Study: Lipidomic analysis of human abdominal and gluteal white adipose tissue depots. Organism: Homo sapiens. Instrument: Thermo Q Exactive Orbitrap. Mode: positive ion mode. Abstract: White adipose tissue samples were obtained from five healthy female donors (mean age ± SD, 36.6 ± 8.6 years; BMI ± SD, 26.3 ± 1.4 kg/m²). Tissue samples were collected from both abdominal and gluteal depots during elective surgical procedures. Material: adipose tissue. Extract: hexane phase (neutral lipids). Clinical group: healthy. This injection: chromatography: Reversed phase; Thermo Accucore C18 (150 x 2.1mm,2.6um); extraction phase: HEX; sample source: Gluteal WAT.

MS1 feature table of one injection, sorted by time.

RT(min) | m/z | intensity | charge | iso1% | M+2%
17.34 | 847.754 | 5.1e5 | - | - | -
17.34 | 601.520 | 4.8e5 | - | - | -
17.34 | 773.666 | 4.1e5 | - | - | -
17.34 | 273.168 | 3.9e5 | - | - | -
17.34 | 900.803 | 2.6e5 | - | - | -
17.34 | 291.253 | 2.1e5 | - | - | -
17.34 | 674.411 | 2.0e5 | - | - | -
17.34 | 474.380 | 1.8e5 | - | - | -
17.34 | 502.375 | 1.8e5 | - | - | -
17.38 | 465.394 | 1.3e6 | 1 | 40 | -
17.38 | 495.442 | 1.1e6 | 1 | 31 | -
17.38 | 549.489 | 8.3e5 | 1 | 55 | -
17.38 | 934.805 | 7.9e5 | 1 | 57 | -
17.38 | 782.688 | 6.2e5 | 1 | 52 | -
17.38 | 827.591 | 4.2e5 | - | - | -
17.38 | 646.380 | 3.7e5 | - | - | -
17.38 | 251.201 | 3.5e5 | - | - | -
17.38 | 938.782 | 3.0e5 | - | - | -
17.38 | 854.775 | 3.0e5 | - | - | -
17.38 | 419.248 | 2.4e5 | - | - | -
17.38 | 540.448 | 2.3e5 | - | - | -
17.38 | 629.554 | 2.0e5 | - | - | -
17.42 | 326.379 | 1.1e6 | - | - | -
17.42 | 545.458 | 1.0e6 | 1 | 39 | -
17.42 | 547.473 | 9.3e5 | 1 | 42 | -
17.42 | 733.576 | 9.0e5 | 1 | 57 | -
17.42 | 297.243 | 6.8e5 | - | - | -
17.42 | 799.684 | 6.3e5 | - | - | -
17.42 | 853.609 | 6.2e5 | - | - | -
17.42 | 880.628 | 5.8e5 | - | - | -
17.42 | 816.833 | 5.3e5 | - | - | -
17.42 | 790.812 | 4.6e5 | - | - | -
17.42 | 936.768 | 4.2e5 | - | - | -
17.42 | 496.422 | 3.3e5 | - | - | -
17.42 | 788.611 | 3.2e5 | - | - | -
17.42 | 931.622 | 3.0e5 | - | - | -
17.42 | 277.129 | 2.7e5 | - | - | -
17.42 | 747.650 | 2.6e5 | - | - | -
17.42 | 584.474 | 1.7e5 | - | - | -
17.47 | 889.651 | 1.4e6 | 1 | 63 | -
17.47 | 439.379 | 1.1e6 | 1 | 33 | -
17.47 | 575.504 | 9.0e5 | 1 | 39 | -
17.47 | 523.473 | 6.5e5 | - | - | -
17.47 | 749.563 | 5.5e5 | - | - | -
17.47 | 935.766 | 4.1e5 | - | - | -
17.47 | 263.237 | 2.5e5 | - | - | -
17.47 | 999.609 | 2.4e5 | - | - | -
17.51 | 932.829 | 1.5e6 | 1 | 67 | -
17.51 | 491.410 | 1.2e6 | 1 | 33 | -
17.51 | 816.811 | 7.6e5 | 1 | 61 | -
17.51 | 947.769 | 7.5e5 | - | - | -
17.51 | 816.582 | 4.2e5 | - | - | -
17.51 | 937.776 | 4.2e5 | - | - | -
17.51 | 939.685 | 4.1e5 | - | - | -
17.51 | 447.279 | 3.8e5 | - | - | -
17.51 | 957.639 | 3.7e5 | - | - | -
17.51 | 816.564 | 2.7e5 | - | - | -
17.56 | 968.772 | 9.4e5 | 1 | 58 | -
17.56 | 817.775 | 9.0e5 | - | - | -
17.56 | 842.832 | 6.8e5 | 1 | 65 | -
17.56 | 880.793 | 6.7e5 | 1 | 70 | -
17.56 | 852.764 | 5.7e5 | 1 | 65 | -
17.56 | 840.643 | 4.4e5 | - | - | -
17.56 | 1051.642 | 2.9e5 | - | - | -
17.56 | 855.607 | 2.5e5 | - | - | -
17.60 | 909.752 | 1.2e6 | - | - | -
17.60 | 858.718 | 7.0e5 | - | - | -
17.60 | 881.628 | 3.2e5 | - | - | -
17.60 | 524.476 | 2.2e5 | - | - | -
17.64 | 906.641 | 4.3e5 | 1 | 77 | -
17.64 | 1025.623 | 2.9e5 | - | - | -
17.64 | 380.338 | 2.3e5 | - | - | -
17.64 | 277.217 | 2.3e5 | - | - | -
17.69 | 842.791 | 1.2e6 | 1 | 61 | -
17.69 | 915.668 | 1.1e6 | - | - | -
17.69 | 1128.312 | 6.6e5 | - | - | -
17.69 | 517.429 | 5.7e5 | - | - | -
17.69 | 571.473 | 2.8e5 | - | - | -
17.69 | 958.804 | 2.8e5 | - | - | -
17.69 | 253.217 | 2.3e5 | - | - | -
17.69 | 353.269 | 2.1e5 | - | - | -
17.73 | 941.683 | 1.2e6 | 1 | 46 | -
17.73 | 1129.314 | 8.3e5 | 1 | 101 | 54
17.73 | 879.622 | 4.4e5 | - | - | -
17.73 | 905.640 | 3.5e5 | - | - | -
17.73 | 892.670 | 3.3e5 | - | - | -
17.73 | 1009.670 | 2.8e5 | - | - | -
17.73 | 685.203 | 2.1e5 | - | - | -
17.77 | 868.828 | 1.4e6 | - | - | -
17.77 | 913.767 | 9.6e5 | - | - | -
17.77 | 825.699 | 5.7e5 | - | - | -
17.77 | 932.654 | 5.0e5 | 1 | 66 | -
17.77 | 983.652 | 2.7e5 | - | - | -
17.77 | 372.320 | 2.2e5 | - | - | -
17.77 | 283.176 | 1.4e5 | - | - | -
17.82 | 895.827 | 1.0e6 | - | - | -
17.82 | 785.657 | 9.1e5 | - | - | -
17.82 | 845.663 | 8.8e5 | - | - | -
17.82 | 895.851 | 8.7e5 | - | - | -
17.82 | 846.666 | 7.9e5 | - | - | -
17.82 | 774.732 | 4.4e5 | - | - | -
17.82 | 597.488 | 3.1e5 | - | - | -
17.82 | 957.670 | 3.0e5 | - | - | -
17.82 | 658.513 | 2.9e5 | - | - | -
17.82 | 304.155 | 1.7e5 | - | - | -
17.86 | 967.698 | 9.7e5 | 1 | 66 | 29
17.86 | 942.757 | 7.9e5 | - | - | -
17.86 | 286.238 | 4.1e5 | - | - | -
17.86 | 748.717 | 3.3e5 | - | - | -
17.86 | 403.233 | 3.2e5 | - | - | -
17.86 | 396.367 | 2.5e5 | - | - | -
17.86 | 984.687 | 2.2e5 | - | - | -
17.86 | 584.475 | 1.4e5 | - | - | -
17.90 | 894.663 | 1.5e6 | 1 | 56 | -
17.90 | 894.682 | 1.2e6 | - | - | -
17.90 | 799.625 | 8.1e5 | 1 | 66 | 22
17.90 | 773.606 | 7.1e5 | - | - | -
17.90 | 474.307 | 3.7e5 | - | - | -
17.90 | 830.643 | 2.7e5 | - | - | -
17.90 | 903.664 | 2.4e5 | - | - | -
17.90 | 966.813 | 2.1e5 | - | - | -
17.90 | 314.147 | 1.7e5 | - | - | -
17.90 | 288.922 | 1.4e5 | - | - | -
17.95 | 949.726 | 1.3e6 | 1 | 50 | -
17.95 | 946.839 | 1.1e6 | 1 | 53 | -
17.95 | 603.535 | 7.2e5 | 1 | 51 | -
17.95 | 507.441 | 2.9e5 | - | - | -
17.95 | 354.285 | 2.5e5 | - | - | -
17.95 | 294.939 | 2.3e5 | - | - | -
17.95 | 641.467 | 2.2e5 | - | - | -
17.95 | 483.409 | 2.1e5 | - | - | -
17.99 | 825.639 | 1.4e6 | 1 | 54 | 23
17.99 | 851.655 | 7.9e5 | 1 | 81 | 27
17.99 | 939.741 | 6.7e5 | 1 | 71 | -
17.99 | 965.700 | 4.8e5 | 1 | 60 | -
17.99 | 420.886 | 2.7e5 | - | - | -
17.99 | 352.898 | 2.6e5 | - | - | -
17.99 | 786.661 | 1.7e5 | - | - | -
17.99 | 637.307 | 1.7e5 | - | - | -
17.99 | 750.625 | 1.6e5 | - | - | -
18.03 | 776.752 | 9.0e5 | - | - | -
18.03 | 777.753 | 7.4e5 | - | - | -
18.03 | 885.693 | 3.7e5 | - | - | -
18.03 | 935.847 | 2.4e5 | - | - | -
18.03 | 343.132 | 2.4e5 | - | - | -
18.03 | 436.343 | 2.2e5 | - | - | -
18.03 | 465.362 | 1.8e5 | - | - | -
18.08 | 942.699 | 8.3e5 | 1 | 44 | -
18.08 | 269.212 | 5.2e5 | - | - | -
18.08 | 953.744 | 4.1e5 | - | - | -
18.08 | 951.794 | 3.4e5 | - | - | -
18.08 | 994.782 | 2.6e5 | - | - | -
18.08 | 283.264 | 2.6e5 | - | - | -
18.08 | 299.258 | 2.5e5 | - | - | -
18.08 | 488.873 | 2.0e5 | - | - | -
18.08 | 280.163 | 1.7e5 | - | - | -
18.12 | 868.809 | 1.4e6 | - | - | -
18.12 | 902.720 | 1.3e6 | - | - | -
18.12 | 418.244 | 1.3e6 | - | - | -
18.12 | 859.721 | 9.3e5 | - | - | -
18.12 | 913.724 | 8.4e5 | 1 | 52 | -
18.12 | 877.668 | 6.5e5 | 1 | 55 | -
18.12 | 548.505 | 3.6e5 | - | - | -
18.12 | 909.828 | 3.3e5 | - | - | -
18.12 | 941.751 | 3.1e5 | - | - | -
18.12 | 291.253 | 2.2e5 | - | - | -
18.12 | 451.231 | 2.1e5 | - | - | -
18.16 | 802.767 | 7.5e5 | 1 | 53 | -
18.16 | 934.785 | 3.9e5 | - | - | -
18.21 | 887.710 | 9.7e5 | 1 | 66 | -
18.25 | 881.633 | 6.8e5 | - | - | -
18.25 | 950.791 | 6.7e5 | - | - | -
18.25 | 893.671 | 5.5e5 | - | - | -
18.29 | 867.787 | 1.4e6 | - | - | -
18.29 | 819.623 | 1.3e6 | - | - | -
18.29 | 818.851 | 1.2e6 | - | - | -
18.29 | 820.649 | 1.2e6 | - | - | -
18.29 | 932.770 | 7.3e5 | - | - | -
18.29 | 908.828 | 6.1e5 | - | - | -
18.29 | 938.782 | 5.9e5 | - | - | -
18.29 | 909.661 | 5.0e5 | - | - | -
18.29 | 350.327 | 1.9e5 | - | - | -
18.34 | 775.684 | 9.2e5 | - | - | -
18.34 | 488.483 | 4.3e5 | - | - | -
18.38 | 828.721 | 1.4e6 | - | - | -
18.42 | 467.410 | 1.5e6 | - | - | -
18.47 | 801.698 | 1.5e6 | 1 | 82 | 45
18.47 | 601.521 | 1.4e6 | 1 | 46 | -
18.47 | 494.430 | 1.3e6 | - | - | -
18.47 | 787.623 | 1.2e6 | - | - | -
18.47 | 577.518 | 1.1e6 | - | - | -
18.51 | 867.670 | 1.1e6 | - | - | -
18.51 | 818.873 | 9.6e5 | - | - | -
18.55 | 279.232 | 7.6e5 | - | - | -
18.60 | 599.503 | 1.6e6 | 1 | 43 | -
18.60 | 895.798 | 5.2e5 | - | - | -
18.60 | 638.575 | 4.5e5 | - | - | -
18.60 | 332.331 | 4.2e5 | - | - | -
18.69 | 604.581 | 8.1e5 | - | - | -
18.69 | 571.472 | 5.4e5 | - | - | -
